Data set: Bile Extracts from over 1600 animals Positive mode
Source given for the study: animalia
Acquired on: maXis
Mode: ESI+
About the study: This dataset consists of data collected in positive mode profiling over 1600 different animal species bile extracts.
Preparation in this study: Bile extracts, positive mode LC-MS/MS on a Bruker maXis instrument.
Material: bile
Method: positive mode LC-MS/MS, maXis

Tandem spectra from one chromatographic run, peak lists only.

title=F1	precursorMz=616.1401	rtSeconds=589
* 168.0539 14
* 216.9203 26
* 225.0182 12
* 226.9522 13
* 227.0397 10
* 239.0992 30
* 242.0924 11
* 287.0102 15
* 299.0534 12
* 300.0543 11
* 356.0604 13
* 357.0683 27
* 358.0706 14
* 376.0875 13
* 420.9876 11
* 613.4823 21
* 614.4792 20
* 616.1380 100

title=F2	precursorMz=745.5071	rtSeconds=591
* 125.1211 5
* 134.0170 5
* 135.0074 21
* 158.9668 5
* 184.0725 5
* 200.9518 100
* 216.9223 8
* 226.9511 17
* 270.9792 39
* 336.9286 13
* 338.9698 5
* 349.1716 5
* 378.9115 5
* 404.9219 6
* 544.2637 7
* 605.5571 10
* 685.4559 16
* 686.4173 5

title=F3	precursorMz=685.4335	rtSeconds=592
* 685.4324 100

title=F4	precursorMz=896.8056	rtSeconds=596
* 135.0084 12
* 146.9813 10
* 158.9670 22
* 200.9545 29
* 216.9208 28
* 218.9159 14
* 226.9098 6
* 226.9513 100
* 228.9598 8
* 298.0248 10
* 336.9226 8
* 352.8859 13
* 354.8896 8
* 362.8918 8
* 362.9248 25
* 420.8762 24
* 422.8841 15
* 462.8779 8

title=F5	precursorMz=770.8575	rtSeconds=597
* 158.9677 12
* 226.9511 100
* 227.9478 6
* 228.9622 9
* 294.9449 8
* 362.9247 11
* 430.9063 5

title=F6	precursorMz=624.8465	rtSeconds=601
* 158.9657 26
* 200.9551 8
* 216.9231 26
* 218.9172 9
* 226.9494 41
* 340.3520 8
* 351.9539 5
* 393.9634 5
* 415.9735 7
* 455.9818 4
* 475.9903 9
* 539.9606 6
* 540.0079 10
* 558.0139 7
* 621.9000 5
* 621.9263 7
* 622.0259 100
* 623.0261 17

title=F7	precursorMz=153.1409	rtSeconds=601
* 97.0918 6
* 111.1010 13
* 153.1412 100

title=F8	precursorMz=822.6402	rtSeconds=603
* 146.9753 4
* 158.9673 7
* 184.0762 3
* 216.9232 8
* 218.8885 3
* 218.9227 5
* 226.9521 22
* 266.2841 4
* 268.9562 3
* 270.9765 3
* 344.8646 3
* 362.9184 3
* 380.9532 3
* 628.5891 5
* 685.3953 4
* 685.4371 3
* 754.4825 4
* 822.6356 100

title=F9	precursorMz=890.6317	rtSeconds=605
* 158.9677 5
* 200.9305 5
* 216.9132 7
* 218.9225 5
* 226.9537 14
* 243.9421 4
* 270.9693 6
* 294.9421 5
* 298.0342 5
* 352.8938 9
* 420.8864 6
* 430.9001 5
* 822.6351 100
* 823.5651 10
* 823.6430 33
* 824.5822 8
* 824.6702 8
* 825.6593 7

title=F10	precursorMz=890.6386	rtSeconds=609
* 158.9493 8
* 162.0327 6
* 165.0170 7
* 200.9513 9
* 216.9184 11
* 226.9525 32
* 243.9433 9
* 274.8720 6
* 323.9858 6
* 336.9363 7
* 362.9268 8
* 422.8917 9
* 430.9125 7
* 556.8412 6
* 822.6393 100
* 823.6522 43
* 824.5076 8
* 824.6483 17

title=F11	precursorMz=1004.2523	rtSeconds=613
* 200.9531 11
* 226.9532 37
* 258.9061 5
* 294.9388 11
* 299.0568 5
* 352.8875 6
* 355.0722 10
* 362.9209 12
* 394.8855 6
* 395.8914 6
* 420.8770 7
* 424.8787 5
* 430.9150 9
* 462.8796 7
* 530.8680 7
* 725.5748 4
* 1002.2744 8
* 1004.2467 100

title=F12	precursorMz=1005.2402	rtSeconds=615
* 158.9634 13
* 200.9528 6
* 216.9296 5
* 226.9535 40
* 294.9256 6
* 326.8856 6
* 336.9306 12
* 362.9251 11
* 430.9048 18
* 462.9164 7
* 498.9037 6
* 530.8513 6
* 568.0472 5
* 1002.2448 11
* 1003.0321 6
* 1003.1196 9
* 1003.2470 100
* 1005.2439 76

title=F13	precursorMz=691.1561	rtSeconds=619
* 158.9607 15
* 167.0570 5
* 168.0640 4
* 200.9485 10
* 216.9226 21
* 218.9192 5
* 226.9510 52
* 270.9791 5
* 352.9049 7
* 361.0080 6
* 361.0309 5
* 433.0716 5
* 687.4463 5
* 689.0144 7
* 689.1495 100
* 691.1567 38

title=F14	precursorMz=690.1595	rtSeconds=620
* 158.9636 19
* 167.0527 14
* 184.0679 13
* 200.9503 12
* 216.9223 49
* 225.0444 21
* 226.0401 15
* 226.9538 100
* 239.0945 21
* 352.8805 11
* 352.9041 16
* 356.0670 12
* 357.0733 10
* 361.0121 17
* 686.4048 16
* 686.4421 11
* 687.4528 12
* 690.1569 77

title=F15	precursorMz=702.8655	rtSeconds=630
* 158.9654 23
* 184.0746 88
* 185.0801 4
* 226.9545 100
* 294.9410 6
* 362.9189 6

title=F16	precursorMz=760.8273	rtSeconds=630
* 158.9641 11
* 184.0748 100
* 200.9532 6
* 216.9214 13
* 218.9224 7
* 226.9506 31
* 352.9003 8
* 362.9208 4

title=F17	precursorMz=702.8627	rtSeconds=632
* 158.9650 25
* 184.0735 95
* 185.0753 4
* 226.9517 100
* 294.9357 5
* 362.9221 8

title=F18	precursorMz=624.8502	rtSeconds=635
* 158.9654 19
* 200.9571 7
* 216.9196 23
* 217.9299 4
* 218.9144 4
* 226.9542 29
* 341.3428 5
* 351.9665 5
* 352.9113 4
* 393.9709 6
* 477.9861 9
* 539.9574 6
* 540.0090 16
* 558.0188 5
* 621.9461 10
* 622.0281 100
* 623.0244 25

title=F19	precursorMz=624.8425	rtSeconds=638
* 135.0028 8
* 158.9634 28
* 200.9476 9
* 202.9778 7
* 216.9232 28
* 218.9226 7
* 226.9512 33
* 311.3014 5
* 352.8946 6
* 393.9653 5
* 413.9738 5
* 475.9843 6
* 494.0098 5
* 539.9872 10
* 541.0041 8
* 621.9219 11
* 622.0287 100
* 623.0356 21

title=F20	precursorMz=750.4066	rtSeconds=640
* 135.0033 5
* 226.9535 11
* 270.9753 6
* 709.1970 4
* 709.3791 100
* 710.3830 54
* 711.3766 57
* 712.3176 7
* 712.3900 14
* 750.4035 7

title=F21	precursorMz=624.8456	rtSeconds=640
* 158.9650 36
* 200.9501 13
* 216.9198 22
* 218.9208 14
* 226.9545 57
* 296.9829 5
* 311.2864 8
* 350.9882 7
* 362.9205 5
* 455.9861 5
* 475.9881 6
* 477.9978 11
* 540.0050 20
* 558.0159 12
* 621.8400 6
* 621.9012 6
* 622.0265 100
* 623.0348 31

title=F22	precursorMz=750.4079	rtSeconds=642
* 135.0040 5
* 226.9523 19
* 270.9719 7
* 709.1263 4
* 709.2170 4
* 709.3749 100
* 710.2846 7
* 710.3781 52
* 711.2377 4
* 711.3792 57
* 712.3781 19

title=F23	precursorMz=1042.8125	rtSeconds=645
* 158.9644 13
* 200.9585 9
* 216.9223 7
* 226.9533 100
* 239.0736 9
* 270.9796 7
* 294.9391 13
* 298.0201 9
* 355.0598 8
* 362.9253 66
* 430.8541 9
* 430.9180 70
* 498.8910 25
* 566.8769 16
* 634.8650 17
* 702.8567 12
* 836.6684 15
* 837.6522 10

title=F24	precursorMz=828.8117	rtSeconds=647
* 135.0026 13
* 158.9652 9
* 200.9486 20
* 216.9261 53
* 218.9209 32
* 226.9068 9
* 226.9509 100
* 227.9576 9
* 270.9722 12
* 294.9371 13
* 336.9229 8
* 352.8984 20
* 354.8913 7
* 362.9146 15
* 394.9038 10
* 420.8745 22
* 650.5136 7
* 773.5046 7

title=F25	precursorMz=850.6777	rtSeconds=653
* 135.0043 7
* 146.9829 5
* 158.9627 8
* 216.9221 8
* 226.9510 33
* 243.9221 5
* 270.9734 6
* 362.9241 6
* 376.9305 5
* 430.8991 7
* 577.5212 8
* 599.4700 5
* 599.5261 4
* 725.5311 7
* 782.3923 5
* 782.5804 12
* 783.5488 6
* 850.6840 100

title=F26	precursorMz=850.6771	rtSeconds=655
* 146.9857 7
* 200.9492 5
* 226.9378 10
* 226.9561 17
* 227.9608 8
* 270.9642 4
* 310.9283 6
* 362.9234 7
* 371.8928 3
* 379.9084 4
* 498.9112 5
* 599.4755 6
* 599.5072 7
* 666.4497 4
* 723.4789 6
* 724.4767 4
* 782.5657 8
* 850.6750 100

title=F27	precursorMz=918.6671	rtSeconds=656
* 146.9842 18
* 158.9595 17
* 176.0511 7
* 200.9513 11
* 226.9500 69
* 270.9709 10
* 336.9289 7
* 362.9098 7
* 599.5083 10
* 723.4949 12
* 726.5118 6
* 782.5760 12
* 783.5731 7
* 850.5247 8
* 850.6726 100
* 851.6786 36
* 852.6577 9
* 915.2046 7

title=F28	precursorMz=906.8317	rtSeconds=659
* 158.9654 10
* 226.9532 100
* 294.9309 11
* 298.0277 5
* 336.9148 4
* 362.9259 38
* 430.8826 14
* 430.9159 32
* 498.8995 8
* 566.9052 6

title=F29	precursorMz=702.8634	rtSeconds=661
* 158.9655 23
* 184.0736 39
* 226.9505 100
* 227.9529 5
* 294.9330 4
* 362.9236 11

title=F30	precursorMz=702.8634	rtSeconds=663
* 158.9648 20
* 184.0736 47
* 226.9510 100
* 294.9390 8
* 362.9269 9

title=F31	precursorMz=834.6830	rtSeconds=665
* 146.9851 9
* 158.9635 11
* 184.0792 7
* 226.9113 4
* 226.9521 100
* 270.9788 5
* 294.9327 5
* 362.9240 28
* 430.9124 8
* 649.5120 6
* 650.5402 4
* 834.6915 23

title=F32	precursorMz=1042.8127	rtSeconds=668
* 158.9712 10
* 225.0621 5
* 226.9024 6
* 226.9542 100
* 270.9682 6
* 294.9373 16
* 298.0016 5
* 298.0333 8
* 336.9162 5
* 362.9235 43
* 430.9136 71
* 431.9030 9
* 498.8909 32
* 566.8959 20
* 568.8888 5
* 634.8563 9
* 702.8649 6
* 921.6016 5

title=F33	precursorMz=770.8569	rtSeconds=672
* 158.9661 22
* 226.9523 100
* 294.9392 8
* 362.9277 18
* 430.9155 8

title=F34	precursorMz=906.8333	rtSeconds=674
* 158.9658 10
* 162.0515 4
* 226.9511 100
* 294.9362 20
* 362.9221 43
* 430.8204 5
* 430.9162 42
* 498.8907 15

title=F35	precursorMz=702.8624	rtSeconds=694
* 158.9672 23
* 184.0755 21
* 226.9525 100
* 294.9386 6
* 362.9204 7

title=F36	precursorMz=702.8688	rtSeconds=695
* 158.9654 22
* 184.0738 32
* 226.9530 100
* 227.9577 5
* 294.9354 7
* 362.9229 10
* 430.9176 5

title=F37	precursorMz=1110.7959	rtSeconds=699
* 158.9658 10
* 226.9499 53
* 270.9719 8
* 292.9614 7
* 294.9405 13
* 362.8696 9
* 362.9238 66
* 430.8509 8
* 430.9137 100
* 431.9142 15
* 437.1891 10
* 498.9046 41
* 566.8925 26
* 567.8984 10
* 634.8389 8
* 634.8737 12
* 702.8479 13
* 770.8273 7

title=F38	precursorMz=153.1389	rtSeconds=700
* 105.0732 6
* 111.0805 4
* 111.0956 8
* 125.1110 16
* 138.1173 7
* 153.1405 100

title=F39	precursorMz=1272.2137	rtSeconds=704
* 207.0312 6
* 226.9249 10
* 240.1003 6
* 362.9209 11
* 364.9325 6
* 430.8831 12
* 430.9221 9
* 554.9230 5
* 567.0196 6
* 625.8812 6
* 725.5293 6
* 864.5832 8
* 1057.0537 6
* 1269.1951 6
* 1270.1740 9
* 1270.3569 8
* 1272.2238 100

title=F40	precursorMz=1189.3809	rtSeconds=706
* 225.0490 13
* 226.9512 26
* 239.0931 20
* 299.0579 21
* 300.0682 10
* 355.0683 100
* 356.0719 37
* 359.0277 31
* 371.1023 53
* 372.0982 16
* 373.0766 17
* 373.1097 13
* 429.0900 46
* 430.0872 21
* 430.8975 10
* 431.0766 10
* 445.1155 22
* 446.1208 12

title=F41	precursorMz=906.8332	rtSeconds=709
* 158.9659 10
* 226.9534 100
* 227.9581 4
* 228.9627 4
* 294.9367 17
* 362.9295 45
* 363.9338 5
* 430.9124 26
* 498.9081 9
* 500.8832 5
* 566.8843 6

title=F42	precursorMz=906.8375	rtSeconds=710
* 158.9635 8
* 226.9523 100
* 227.9521 6
* 294.9196 7
* 294.9427 14
* 295.9435 4
* 362.9276 49
* 430.9168 38
* 498.8932 5
* 566.8801 5

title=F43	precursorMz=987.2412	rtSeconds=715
* 158.9652 8
* 222.9854 8
* 226.9524 35
* 239.0989 7
* 240.0940 7
* 243.9359 10
* 270.9853 8
* 299.0592 9
* 302.0614 10
* 311.0120 7
* 362.9313 10
* 379.9140 9
* 430.9161 9
* 447.8996 11
* 782.4810 9
* 782.5728 13
* 985.2424 100
* 987.2280 72

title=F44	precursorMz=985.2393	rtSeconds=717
* 167.0551 8
* 225.0398 15
* 226.9511 19
* 239.0941 24
* 240.0945 8
* 241.0890 7
* 299.0578 24
* 300.0641 11
* 355.0633 17
* 356.0684 7
* 359.0309 10
* 360.0310 8
* 361.0156 8
* 415.0374 7
* 429.0810 11
* 430.0898 7
* 504.1069 8
* 985.2376 100

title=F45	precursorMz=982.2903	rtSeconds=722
* 167.0586 49
* 225.0422 46
* 226.9524 44
* 239.0958 100
* 240.0982 20
* 281.0515 19
* 299.0637 99
* 300.0598 29
* 355.0197 16
* 355.0697 91
* 356.0674 28
* 359.0259 56
* 360.0262 28
* 361.0250 18
* 415.0377 22
* 429.0932 53
* 430.0885 27
* 503.1070 24

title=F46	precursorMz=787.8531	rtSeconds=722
* 107.9738 6
* 158.9582 17
* 176.0740 9
* 184.0732 24
* 200.9580 8
* 226.8958 7
* 226.9517 100
* 227.9591 8
* 243.9309 16
* 243.9470 13
* 244.9812 7
* 270.9819 10
* 314.9975 6
* 362.8854 10
* 378.9197 9
* 379.9133 9
* 447.8985 7
* 724.4805 5

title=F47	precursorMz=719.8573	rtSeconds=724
* 107.9693 4
* 158.9639 29
* 176.0638 5
* 200.9486 6
* 226.9514 100
* 227.9506 6
* 228.9329 6
* 240.9436 5
* 243.9408 14
* 244.0460 6
* 270.9765 5
* 294.9486 5
* 312.0310 6
* 362.9206 5

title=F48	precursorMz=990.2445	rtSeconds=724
* 226.9537 31
* 362.9272 6
* 430.9160 6
* 447.9026 9
* 985.2507 5
* 986.2387 63
* 987.0392 5
* 987.2350 100
* 988.2355 64
* 990.2300 24

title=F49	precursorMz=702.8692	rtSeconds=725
* 158.9641 25
* 184.0742 61
* 226.9522 100
* 294.9403 6
* 362.9269 9

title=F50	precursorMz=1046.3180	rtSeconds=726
* 158.9665 29
* 226.9514 100
* 227.9597 13
* 270.9764 11
* 294.9429 22
* 295.9395 7
* 362.9269 50
* 363.9288 7
* 430.8347 11
* 430.8695 14
* 430.9146 57
* 431.9206 9
* 433.9990 7
* 447.9113 9
* 498.9001 15
* 566.9235 9
* 634.8854 8
* 986.1929 7

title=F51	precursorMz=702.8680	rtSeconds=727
* 158.9657 17
* 184.0755 100
* 185.0797 5
* 226.9526 76
* 362.9234 5

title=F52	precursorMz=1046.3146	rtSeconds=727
* 158.9690 32
* 200.9538 8
* 216.9320 7
* 226.9529 100
* 270.9825 16
* 294.9373 11
* 362.9222 36
* 430.9023 18
* 431.9093 9
* 447.9037 8
* 498.9100 22
* 566.8947 12
* 624.8534 10
* 634.8860 9
* 702.8646 12
* 725.5452 10
* 725.5798 9
* 783.5569 10

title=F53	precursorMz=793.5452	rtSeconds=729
* 146.9853 37
* 158.9722 15
* 167.9831 10
* 184.0734 13
* 200.9493 18
* 226.9532 27
* 542.4884 79
* 543.4935 32
* 544.4962 14
* 666.3524 9
* 666.4828 100
* 667.4616 22
* 725.4168 12
* 725.5577 68
* 726.5096 15
* 726.5512 24
* 727.5689 18
* 790.5380 18

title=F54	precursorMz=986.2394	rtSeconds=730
* 146.9814 2
* 158.9623 2
* 167.0573 2
* 226.9545 8
* 239.0952 2
* 301.0633 2
* 355.0683 2
* 430.9156 1
* 542.5007 2
* 666.4863 2
* 725.5571 3
* 726.5309 2
* 726.5750 2
* 782.5443 4
* 782.5744 4
* 783.5712 2
* 784.4825 2
* 986.2393 100

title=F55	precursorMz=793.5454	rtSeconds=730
* 146.9828 20
* 184.0762 17
* 185.0781 6
* 200.9567 8
* 226.9553 15
* 520.5095 6
* 542.4911 77
* 543.4954 42
* 544.4727 8
* 666.4844 100
* 667.4868 43
* 668.4581 9
* 725.3992 7
* 725.5588 74
* 726.5616 25
* 727.5577 13
* 790.5262 8
* 791.5259 6

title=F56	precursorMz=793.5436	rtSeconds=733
* 146.9829 28
* 158.9642 9
* 184.0735 7
* 200.9528 21
* 216.9216 8
* 226.9516 36
* 336.9295 8
* 542.4868 86
* 543.4984 32
* 544.5038 9
* 666.4803 100
* 667.4837 42
* 668.4905 10
* 725.4554 11
* 725.5533 76
* 726.5604 32
* 727.5671 8
* 791.5453 7

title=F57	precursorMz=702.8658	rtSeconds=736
* 158.9653 8
* 184.0741 100
* 185.0780 8
* 226.9511 68
* 294.9365 5
* 362.9249 13
* 430.9142 9

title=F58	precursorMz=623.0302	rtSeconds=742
* 125.9970 11
* 289.9461 11
* 331.9469 11
* 391.9672 8
* 393.9668 28
* 413.9790 24
* 415.9402 13
* 415.9756 23
* 455.9466 9
* 455.9875 27
* 456.9921 9
* 475.9902 22
* 477.9924 47
* 539.9207 12
* 540.0042 100
* 541.0074 13
* 558.0234 34
* 623.0309 95

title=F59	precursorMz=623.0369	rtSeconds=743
* 287.9511 9
* 329.9537 7
* 331.9574 9
* 333.9505 8
* 349.9598 8
* 351.9662 8
* 373.9613 11
* 393.9695 23
* 413.9777 11
* 415.9807 10
* 455.9907 20
* 457.9944 8
* 475.9956 27
* 477.9906 34
* 540.0068 100
* 541.0038 8
* 558.0167 32
* 623.0355 81

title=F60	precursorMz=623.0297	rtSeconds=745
* 289.9333 7
* 291.9411 7
* 329.9563 6
* 331.9534 16
* 351.9629 10
* 373.9645 8
* 393.9728 18
* 413.9754 13
* 415.9685 11
* 416.9652 6
* 455.9852 17
* 457.9781 10
* 475.9924 23
* 477.9827 42
* 540.0071 100
* 541.0156 16
* 558.0207 33
* 623.0313 87
